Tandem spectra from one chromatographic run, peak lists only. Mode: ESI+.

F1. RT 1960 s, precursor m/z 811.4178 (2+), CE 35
308.179: 29; 456.157: 21; 666.064: 137; 667.009: 36; 679.792: 209
680.500: 326; 681.420: 28; 722.557: 108; 723.729: 21; 727.883: 56
736.598: 1000; 737.568: 245; 788.006: 167; 789.002: 63; 793.203: 66
793.842: 33; 801.969: 64; 994.506: 46; 1065.512: 53; 1066.433: 55
1164.509: 162; 1165.510: 111; 1166.609: 37; 1221.558: 63; 1222.561: 58

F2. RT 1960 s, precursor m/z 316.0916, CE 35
132.081: 346; 133.000: 129; 185.105: 21; 211.223: 89; 236.045: 65
241.207: 72; 244.105: 24; 249.262: 28; 261.159: 59; 273.197: 52
275.044: 48; 295.115: 23; 297.232: 1000

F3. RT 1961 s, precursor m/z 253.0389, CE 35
111.085: 74; 113.046: 100; 114.908: 47; 121.162: 99; 134.968: 121
141.109: 75; 147.116: 72; 151.109: 157; 152.129: 63; 177.080: 61
181.953: 56; 189.159: 53; 194.999: 131; 197.154: 402; 204.822: 67
207.130: 263; 209.130: 60; 212.120: 355; 217.238: 326; 224.273: 106
225.043: 348; 232.227: 682; 235.180: 1000; 236.944: 326; 240.730: 300
244.034: 314; 244.964: 306; 245.769: 98

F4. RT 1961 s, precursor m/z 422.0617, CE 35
165.889: 94; 184.120: 301; 196.122: 120; 245.205: 94; 284.093: 203
307.187: 107; 345.175: 236; 351.811: 85; 354.172: 182; 366.863: 84
368.101: 80; 375.308: 333; 376.289: 174; 377.184: 80; 378.809: 590
381.082: 722; 383.263: 188; 385.065: 170; 391.331: 93; 393.384: 103
394.408: 111; 396.090: 105; 399.384: 86; 403.293: 750; 404.195: 1000
406.496: 233; 407.405: 385; 413.973: 248

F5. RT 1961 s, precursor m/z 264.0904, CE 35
180.013: 21; 218.211: 50; 222.915: 29; 235.981: 20; 246.293: 77
249.006: 1000

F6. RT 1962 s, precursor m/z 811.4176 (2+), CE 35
308.212: 38; 538.276: 45; 666.032: 198; 666.928: 61; 679.794: 485
680.509: 475; 681.449: 53; 722.648: 214; 723.378: 82; 727.722: 67
728.552: 39; 736.334: 901; 737.013: 1000; 737.947: 77; 787.840: 213
788.561: 184; 793.185: 96; 794.133: 66; 801.774: 93; 994.469: 70
995.434: 38; 1065.553: 133; 1066.567: 64; 1164.536: 260; 1165.516: 168
1166.517: 54; 1221.563: 99; 1222.623: 61

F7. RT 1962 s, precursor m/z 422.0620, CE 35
177.095: 71; 273.096: 153; 299.019: 92; 302.335: 104; 305.219: 114
307.053: 148; 309.224: 79; 329.198: 110; 343.236: 75; 348.063: 108
349.925: 109; 354.109: 179; 358.117: 73; 362.341: 215; 365.941: 68
375.902: 151; 379.261: 86; 380.715: 408; 385.468: 100; 392.739: 83
394.479: 72; 399.873: 64; 400.705: 112; 403.171: 180; 404.069: 1000
405.047: 146; 407.186: 600; 411.458: 79

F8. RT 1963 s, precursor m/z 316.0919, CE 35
112.963: 53; 132.105: 254; 133.110: 116; 171.132: 24; 223.076: 37
236.146: 41; 240.299: 26; 249.244: 34; 251.013: 27; 261.304: 61
267.331: 40; 273.157: 24; 274.985: 37; 279.290: 288; 297.304: 1000
298.335: 144

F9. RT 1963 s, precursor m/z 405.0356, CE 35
218.991: 160; 314.999: 1000; 397.343: 21

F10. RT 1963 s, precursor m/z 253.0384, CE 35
109.064: 141; 121.132: 59; 128.992: 71; 139.158: 78; 151.156: 113
163.058: 58; 175.166: 60; 179.110: 52; 182.038: 54; 182.876: 61
193.250: 62; 197.216: 151; 207.191: 230; 208.160: 150; 209.139: 59
211.191: 177; 212.048: 249; 217.237: 90; 221.069: 92; 222.979: 63
225.165: 256; 232.013: 610; 235.185: 1000; 237.287: 135; 238.153: 109
240.900: 358; 244.247: 220; 245.285: 81

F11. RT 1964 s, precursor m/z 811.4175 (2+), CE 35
308.221: 24; 456.238: 21; 665.808: 82; 666.440: 64; 680.057: 495
681.018: 87; 722.651: 129; 723.607: 23; 727.675: 54; 736.610: 1000
737.481: 172; 780.012: 20; 788.090: 157; 788.969: 52; 792.780: 22
793.564: 81; 801.637: 70; 994.512: 43; 995.495: 24; 1065.532: 68
1066.493: 30; 1164.573: 182; 1165.529: 98; 1166.597: 30; 1221.474: 63
1222.543: 50

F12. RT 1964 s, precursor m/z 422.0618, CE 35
146.134: 120; 178.146: 176; 245.224: 260; 251.243: 203; 284.735: 163
295.944: 153; 298.059: 132; 306.999: 181; 308.156: 182; 315.350: 119
324.235: 123; 353.839: 396; 367.346: 124; 375.236: 313; 376.221: 398
379.061: 839; 381.283: 413; 382.347: 245; 388.250: 120; 390.881: 104
393.895: 124; 396.867: 161; 399.072: 222; 403.261: 426; 404.316: 1000
405.064: 412; 406.435: 186; 407.163: 147

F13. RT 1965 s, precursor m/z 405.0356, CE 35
145.061: 49; 219.018: 147; 240.951: 26; 261.158: 29; 276.149: 24
282.946: 37; 310.231: 23; 315.024: 1000; 321.286: 25; 326.896: 25
347.251: 36; 348.832: 23; 358.391: 22; 368.340: 31; 369.053: 24
387.347: 53; 395.678: 41; 396.385: 67

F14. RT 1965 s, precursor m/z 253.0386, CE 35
95.055: 119; 123.164: 41; 127.153: 38; 135.179: 89; 147.093: 63
150.146: 65; 151.175: 228; 154.998: 56; 165.014: 38; 176.968: 70
179.144: 104; 183.187: 44; 196.978: 223; 199.109: 34; 206.802: 129
209.199: 90; 211.200: 146; 212.048: 322; 215.977: 60; 217.247: 271
220.878: 43; 223.169: 68; 225.012: 226; 229.060: 37; 235.183: 1000
236.891: 282; 243.891: 328; 245.921: 69

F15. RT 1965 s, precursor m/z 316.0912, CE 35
106.984: 21; 108.035: 25; 114.141: 68; 132.090: 353; 133.159: 160
139.179: 22; 211.159: 126; 236.017: 68; 241.285: 148; 249.182: 42
261.145: 106; 279.271: 283; 280.161: 31; 288.288: 37; 297.269: 1000
298.160: 151

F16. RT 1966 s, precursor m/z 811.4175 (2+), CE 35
308.106: 21; 665.838: 60; 666.507: 78; 679.809: 236; 680.534: 269
681.512: 22; 722.326: 61; 723.089: 68; 727.761: 31; 728.651: 24
736.607: 1000; 737.622: 141; 787.971: 111; 788.649: 104; 793.300: 73
794.133: 28; 801.694: 56; 994.501: 40; 1065.561: 86; 1066.622: 34
1164.577: 170; 1165.586: 104; 1166.583: 48; 1221.716: 62; 1222.636: 30
1223.594: 21

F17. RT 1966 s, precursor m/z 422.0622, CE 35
249.059: 139; 251.298: 217; 256.248: 141; 262.891: 133; 299.046: 181
307.122: 203; 309.129: 208; 338.397: 202; 343.336: 528; 344.333: 277
347.842: 281; 349.326: 135; 353.906: 390; 376.215: 470; 378.969: 681
380.078: 521; 381.056: 613; 385.073: 210; 390.912: 414; 393.349: 186
398.892: 433; 403.431: 962; 404.491: 473; 405.915: 148; 407.068: 1000
408.072: 335; 408.976: 208; 409.968: 131

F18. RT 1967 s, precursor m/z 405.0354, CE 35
219.042: 151; 281.063: 24; 315.075: 1000; 323.298: 23; 347.174: 29
358.215: 35; 386.418: 70

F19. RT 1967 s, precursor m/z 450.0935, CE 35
218.900: 36; 313.262: 63; 314.993: 420; 337.229: 26; 359.843: 34
404.811: 1000; 432.195: 43; 433.186: 21

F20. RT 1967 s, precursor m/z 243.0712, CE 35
126.830: 28; 127.928: 27; 131.069: 22; 144.971: 32; 147.065: 35
152.894: 22; 173.067: 42; 183.048: 35; 199.126: 39; 200.800: 20
202.085: 263; 202.998: 220; 206.900: 56; 212.189: 48; 214.924: 103
222.134: 1000; 225.207: 415; 225.951: 23; 227.179: 55; 230.930: 476
231.809: 35; 234.006: 22; 235.127: 430; 236.004: 58

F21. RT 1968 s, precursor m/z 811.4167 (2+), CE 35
308.209: 24; 439.073: 24; 538.270: 21; 665.852: 65; 666.555: 85
680.072: 506; 680.996: 74; 722.626: 123; 723.624: 23; 727.720: 37
736.601: 1000; 737.521: 128; 788.085: 163; 789.123: 43; 793.194: 62
793.971: 38; 801.815: 51; 994.438: 38; 1065.532: 66; 1066.485: 38
1164.587: 144; 1165.561: 93; 1166.520: 41; 1221.586: 52; 1222.599: 39

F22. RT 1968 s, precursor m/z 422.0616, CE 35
177.144: 122; 178.231: 127; 221.246: 68; 235.150: 104; 276.266: 76
279.780: 70; 281.084: 130; 292.065: 132; 318.991: 96; 350.051: 162
354.007: 166; 356.651: 273; 357.804: 120; 365.844: 85; 368.714: 99
374.910: 75; 376.076: 251; 378.028: 189; 379.053: 322; 381.258: 309
384.242: 279; 389.450: 69; 390.820: 85; 399.131: 69; 403.297: 1000
404.312: 321; 406.959: 277; 412.798: 154

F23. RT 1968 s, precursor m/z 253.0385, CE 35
98.981: 62; 113.104: 71; 119.143: 82; 146.142: 52; 149.024: 60
151.169: 186; 155.140: 57; 165.058: 70; 170.975: 49; 177.141: 95
183.087: 77; 197.090: 334; 207.186: 101; 209.150: 143; 211.234: 171
212.151: 360; 217.130: 169; 223.130: 69; 224.139: 111; 225.088: 264
231.975: 584; 232.763: 54; 235.052: 1000; 236.987: 358; 240.879: 182
243.095: 44; 244.053: 314; 245.044: 163

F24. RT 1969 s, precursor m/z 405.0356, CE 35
144.934: 99; 169.163: 26; 219.082: 130; 300.271: 25; 315.014: 1000
316.096: 35; 332.141: 70; 335.275: 48; 344.695: 33; 358.098: 57
361.990: 31; 362.855: 44; 369.215: 31; 373.201: 26; 386.407: 197
387.309: 183; 389.240: 65; 390.198: 49; 390.803: 26; 396.384: 23
397.671: 35

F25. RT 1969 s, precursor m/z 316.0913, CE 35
109.068: 45; 113.064: 158; 114.137: 187; 120.140: 48; 132.123: 325
133.160: 137; 184.021: 28; 223.136: 61; 232.196: 29; 235.112: 36
236.026: 239; 253.203: 29; 254.713: 63; 261.042: 291; 267.194: 66
270.310: 135; 271.973: 64; 272.972: 123; 273.866: 32; 275.002: 99
280.312: 105; 288.296: 175; 294.831: 33; 295.865: 138; 297.243: 1000
298.192: 299; 298.924: 63; 307.702: 144

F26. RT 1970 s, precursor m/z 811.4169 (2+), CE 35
308.186: 21; 666.078: 117; 667.006: 32; 680.052: 467; 681.016: 97
722.367: 83; 723.178: 73; 728.074: 43; 736.580: 1000; 737.566: 168
788.094: 191; 789.166: 57; 793.195: 60; 794.062: 40; 801.783: 52
994.446: 34; 1065.537: 85; 1066.535: 37; 1164.560: 150; 1165.581: 95
1166.606: 42; 1221.512: 57; 1222.604: 47; 1223.714: 22

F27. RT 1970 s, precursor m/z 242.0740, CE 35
77.090: 43; 116.113: 45; 130.073: 155; 138.084: 52; 168.996: 123
172.061: 87; 179.174: 87; 182.234: 87; 184.164: 180; 194.251: 197
198.163: 27; 200.911: 830; 201.917: 1000; 204.000: 518; 204.815: 48
206.097: 345; 211.200: 31; 212.041: 52; 214.165: 236; 214.985: 41
219.964: 61; 221.141: 250; 222.073: 55; 224.111: 854; 225.005: 88
230.256: 25

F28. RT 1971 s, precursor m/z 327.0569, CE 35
113.123: 126; 114.132: 24; 116.977: 148; 119.081: 108; 145.077: 78
147.136: 30; 163.032: 190; 174.954: 30; 179.038: 1000; 214.944: 34
250.976: 91; 269.112: 36; 270.270: 82; 281.169: 195; 283.086: 59
284.062: 59; 286.003: 31; 290.207: 69; 308.138: 58; 309.166: 208
310.677: 20; 317.729: 22

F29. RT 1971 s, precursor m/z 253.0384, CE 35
109.059: 45; 137.143: 62; 147.167: 120; 151.122: 219; 155.175: 89
165.168: 65; 169.022: 64; 177.140: 51; 179.198: 78; 183.051: 54
193.226: 87; 195.208: 59; 197.135: 153; 207.168: 179; 208.201: 121
209.087: 79; 211.153: 292; 212.021: 602; 217.231: 296; 223.068: 73
224.947: 404; 229.978: 92; 231.799: 267; 235.157: 1000; 237.131: 243
238.164: 64; 244.271: 372; 245.266: 326

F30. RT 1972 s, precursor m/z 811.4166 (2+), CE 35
308.194: 28; 555.207: 30; 666.053: 231; 666.882: 39; 680.110: 680
681.031: 115; 722.655: 153; 723.453: 43; 727.850: 53; 728.562: 43
736.316: 687; 737.063: 1000; 738.033: 57; 787.831: 145; 788.578: 210
793.221: 92; 793.876: 58; 801.661: 117; 994.374: 49; 995.475: 37
1065.556: 99; 1066.513: 68; 1164.564: 227; 1165.533: 153; 1166.680: 47
1221.504: 81; 1222.613: 83; 1223.769: 29

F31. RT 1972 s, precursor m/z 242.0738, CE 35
81.098: 60; 147.829: 60; 157.916: 53; 159.023: 62; 167.091: 53
169.917: 68; 171.192: 128; 182.189: 460; 184.219: 177; 186.032: 65
196.063: 202; 198.131: 63; 200.037: 161; 201.018: 1000; 201.868: 861
204.156: 266; 207.102: 106; 207.893: 61; 211.062: 53; 212.069: 58
212.890: 119; 214.200: 407; 219.003: 159; 223.193: 183; 224.251: 478
225.197: 215; 227.169: 77; 237.953: 194

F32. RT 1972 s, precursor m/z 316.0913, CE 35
107.141: 157; 107.867: 119; 113.133: 534; 114.127: 336; 209.067: 72
217.047: 163; 226.184: 88; 227.100: 106; 228.238: 95; 235.048: 151
236.093: 469; 238.260: 96; 241.069: 141; 254.187: 146; 260.072: 138
260.907: 625; 273.107: 360; 275.202: 264; 278.278: 74; 280.278: 366
287.133: 85; 288.218: 377; 295.271: 194; 297.247: 1000; 298.239: 741
300.087: 93; 301.341: 198; 305.872: 73

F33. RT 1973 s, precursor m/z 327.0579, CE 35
113.109: 96; 114.108: 35; 115.133: 94; 117.006: 154; 119.102: 82
145.165: 49; 147.039: 32; 163.025: 186; 175.076: 40; 178.987: 1000
214.259: 29; 215.253: 38; 233.162: 30; 236.254: 185; 236.900: 887
250.995: 151; 269.169: 55; 270.201: 105; 281.021: 420; 283.079: 62
284.039: 191; 285.276: 32; 286.029: 48; 290.291: 27; 306.058: 21
309.215: 186; 310.999: 87; 318.243: 46

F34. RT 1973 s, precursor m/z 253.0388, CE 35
123.150: 94; 132.852: 70; 135.148: 81; 137.100: 78; 141.187: 82
151.104: 270; 155.108: 142; 161.060: 88; 169.039: 72; 171.102: 96
182.929: 84; 197.178: 136; 207.058: 170; 208.030: 105; 209.089: 162
211.083: 192; 211.978: 554; 217.097: 174; 225.189: 261; 230.101: 77
231.807: 292; 233.240: 69; 234.223: 74; 235.131: 1000; 238.148: 185
241.009: 68; 243.965: 251; 244.726: 260

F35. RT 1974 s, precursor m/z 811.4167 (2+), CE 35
308.243: 21; 439.030: 25; 538.205: 32; 665.794: 73; 666.543: 69
680.059: 439; 680.999: 101; 722.627: 115; 723.619: 28; 727.424: 22
728.050: 27; 736.574: 1000; 737.387: 172; 738.006: 29; 788.131: 195
789.182: 48; 793.173: 84; 794.051: 39; 801.710: 50; 994.475: 45
995.562: 26; 1065.381: 62; 1066.473: 38; 1164.576: 149; 1165.537: 84
1166.494: 38; 1221.544: 72; 1222.616: 40

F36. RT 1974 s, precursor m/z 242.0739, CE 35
116.100: 72; 123.058: 70; 135.177: 62; 139.890: 97; 143.170: 72
144.077: 98; 156.976: 301; 166.184: 103; 167.984: 166; 185.192: 171
187.807: 79; 189.066: 69; 195.954: 145; 200.986: 846; 201.923: 668
203.049: 88; 204.032: 689; 206.107: 398; 208.208: 226; 212.183: 115
213.068: 153; 213.961: 415; 218.885: 83; 221.247: 411; 224.094: 1000
224.972: 128; 227.114: 120; 228.233: 229

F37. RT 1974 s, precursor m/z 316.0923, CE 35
114.051: 135; 116.058: 115; 149.128: 175; 152.104: 101; 236.093: 184
245.018: 305; 247.078: 118; 250.103: 106; 253.219: 125; 255.200: 152
259.098: 132; 261.084: 1000; 269.794: 250; 272.100: 109; 273.188: 521
274.079: 540; 274.915: 473; 279.075: 484; 286.049: 326; 287.218: 127
288.102: 162; 289.013: 133; 297.276: 777; 298.150: 819; 300.005: 156
301.179: 99; 305.847: 139; 307.028: 251

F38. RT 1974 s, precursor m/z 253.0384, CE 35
109.116: 69; 123.106: 59; 135.128: 72; 141.062: 101; 147.033: 42
151.109: 277; 155.135: 79; 169.178: 47; 181.026: 65; 182.082: 69
193.085: 95; 195.242: 57; 197.163: 218; 207.085: 203; 208.092: 71
211.085: 141; 212.029: 404; 217.255: 292; 221.045: 55; 223.084: 56
229.764: 83; 232.152: 356; 235.255: 1000; 237.080: 299; 238.107: 57
240.810: 218; 243.031: 82; 244.122: 290

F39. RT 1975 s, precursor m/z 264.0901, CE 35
180.216: 25; 189.975: 21; 218.099: 56; 222.906: 30; 235.993: 29
246.309: 66; 249.029: 1000

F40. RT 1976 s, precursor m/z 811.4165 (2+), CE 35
308.138: 46; 456.282: 29; 538.363: 28; 666.064: 193; 666.968: 63
679.804: 385; 680.480: 404; 681.377: 45; 722.671: 182; 727.642: 39
728.549: 43; 736.306: 792; 737.006: 1000; 737.942: 37; 788.186: 236
789.255: 66; 793.144: 52; 793.940: 103; 801.717: 97; 994.455: 42
995.436: 57; 1065.497: 105; 1066.544: 62; 1164.550: 222; 1165.589: 160
1166.575: 67; 1221.606: 76; 1222.571: 96

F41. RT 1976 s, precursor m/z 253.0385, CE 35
83.023: 55; 113.032: 70; 133.131: 66; 151.133: 198; 161.190: 71
171.068: 53; 172.108: 67; 179.064: 66; 185.089: 71; 193.158: 72
195.154: 70; 197.159: 204; 207.083: 209; 208.255: 71; 209.127: 109
212.059: 402; 217.184: 256; 223.113: 56; 225.119: 140; 229.994: 61
232.036: 328; 232.760: 101; 235.072: 1000; 235.957: 75; 236.913: 312
238.134: 69; 240.988: 125; 245.128: 136

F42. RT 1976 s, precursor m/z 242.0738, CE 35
120.839: 51; 127.011: 130; 130.052: 81; 145.155: 54; 146.113: 118
154.002: 78; 157.154: 150; 161.973: 22; 168.022: 38; 169.032: 49
173.085: 59; 180.019: 22; 183.059: 36; 184.103: 113; 186.232: 47
187.073: 46; 201.024: 1000; 202.097: 376; 203.990: 883; 206.084: 623
209.927: 65; 213.807: 305; 218.857: 124; 221.226: 102; 222.070: 99
224.018: 371; 225.177: 72; 229.992: 59

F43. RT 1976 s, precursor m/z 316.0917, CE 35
131.976: 43; 133.166: 122; 144.088: 55; 177.161: 69; 185.013: 84
189.149: 166; 209.999: 49; 212.154: 60; 215.194: 62; 230.247: 116
240.245: 61; 250.171: 83; 251.062: 114; 254.190: 71; 260.323: 45
261.106: 301; 270.029: 89; 272.957: 409; 274.217: 77; 274.897: 294
278.962: 162; 280.297: 51; 287.921: 575; 294.099: 49; 295.323: 175
297.272: 1000; 298.318: 234; 300.141: 251

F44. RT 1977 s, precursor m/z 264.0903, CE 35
180.085: 27; 181.036: 20; 217.985: 32; 222.900: 27; 235.988: 49
246.172: 61; 247.980: 30; 249.020: 1000; 255.033: 27

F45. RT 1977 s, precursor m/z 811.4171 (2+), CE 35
308.098: 32; 666.161: 192; 679.894: 490; 680.518: 353; 681.456: 56
722.646: 213; 723.700: 58; 727.299: 36; 728.111: 63; 736.334: 1000
736.954: 658; 737.630: 221; 788.090: 264; 788.997: 84; 792.872: 46
793.617: 96; 794.357: 31; 795.283: 26; 801.765: 114; 994.443: 54
995.515: 29; 1065.443: 101; 1066.571: 72; 1164.504: 234; 1165.524: 156
1166.611: 47; 1221.648: 116; 1222.636: 72

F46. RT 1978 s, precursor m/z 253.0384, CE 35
95.030: 111; 111.098: 50; 113.101: 112; 144.890: 75; 151.184: 266
155.096: 59; 163.148: 56; 165.125: 97; 177.187: 48; 181.138: 48
195.095: 122; 197.198: 131; 205.159: 66; 207.159: 350; 208.123: 56
208.885: 118; 211.005: 340; 212.038: 423; 217.269: 200; 225.180: 138
232.038: 268; 235.036: 1000; 237.012: 378; 238.080: 97; 240.248: 79
241.078: 181; 243.855: 156; 251.026: 65

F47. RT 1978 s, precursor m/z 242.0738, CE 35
127.898: 85; 130.168: 147; 137.917: 73; 166.117: 135; 167.088: 62
167.911: 96; 172.862: 141; 176.104: 232; 179.070: 71; 184.115: 148
186.124: 136; 187.226: 74; 193.027: 85; 198.100: 118; 200.970: 1000
202.042: 676; 203.987: 212; 205.120: 109; 206.189: 72; 208.097: 169
208.809: 134; 214.056: 180; 214.994: 68; 218.887: 128; 225.196: 72
230.030: 172; 233.182: 109; 234.180: 54

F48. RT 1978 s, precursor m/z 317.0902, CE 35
112.124: 92; 113.075: 357; 121.060: 103; 146.990: 164; 159.142: 115
172.085: 112; 198.950: 81; 219.076: 150; 261.049: 504; 261.889: 93
265.701: 90; 269.160: 110; 271.142: 497; 272.928: 225; 274.212: 201
275.165: 233; 275.865: 153; 277.010: 277; 280.266: 188; 281.061: 82
289.356: 102; 293.780: 83; 294.850: 150; 298.364: 1000; 299.067: 576
306.030: 93; 309.307: 413; 314.939: 173

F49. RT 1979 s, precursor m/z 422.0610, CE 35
177.159: 109; 187.978: 187; 198.163: 152; 241.265: 119; 262.934: 125
274.310: 177; 292.105: 176; 294.300: 291; 334.349: 395; 362.285: 142
375.087: 266; 375.985: 292; 377.212: 151; 377.989: 143; 378.880: 124
381.319: 1000; 389.903: 348; 390.703: 312; 393.407: 176; 394.926: 176
403.309: 614; 404.438: 846; 405.274: 207; 405.961: 625; 407.078: 418
412.138: 132; 414.752: 121; 419.905: 132

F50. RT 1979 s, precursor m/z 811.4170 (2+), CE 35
308.166: 23; 456.266: 22; 666.029: 101; 667.005: 32; 679.860: 242
680.534: 315; 681.518: 29; 722.439: 83; 723.136: 76; 727.393: 31
728.054: 46; 736.596: 1000; 737.561: 145; 787.870: 85; 788.582: 122
792.794: 26; 793.615: 63; 801.779: 50; 994.424: 29; 1065.448: 83
1066.495: 34; 1164.513: 156; 1165.628: 87; 1166.654: 44; 1221.571: 52
1222.606: 50

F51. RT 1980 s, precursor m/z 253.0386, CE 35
95.043: 85; 99.092: 44; 152.970: 55; 155.181: 96; 167.205: 44
169.032: 139; 170.146: 51; 175.135: 96; 179.057: 83; 197.208: 102
206.928: 149; 209.262: 137; 211.048: 120; 211.987: 210; 217.044: 144
221.124: 50; 223.189: 50; 225.013: 231; 226.045: 39; 230.005: 40
232.074: 95; 232.896: 45; 234.126: 73; 235.146: 1000; 235.960: 84
237.049: 215; 237.831: 63; 245.297: 97

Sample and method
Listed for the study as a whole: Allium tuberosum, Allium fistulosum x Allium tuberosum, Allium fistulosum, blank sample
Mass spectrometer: LTQ-FT (Thermo Fisher Scientific)
Run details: organism: Allium fistulosum; cultivar: Nissatonegi; tissue: leaf
Study: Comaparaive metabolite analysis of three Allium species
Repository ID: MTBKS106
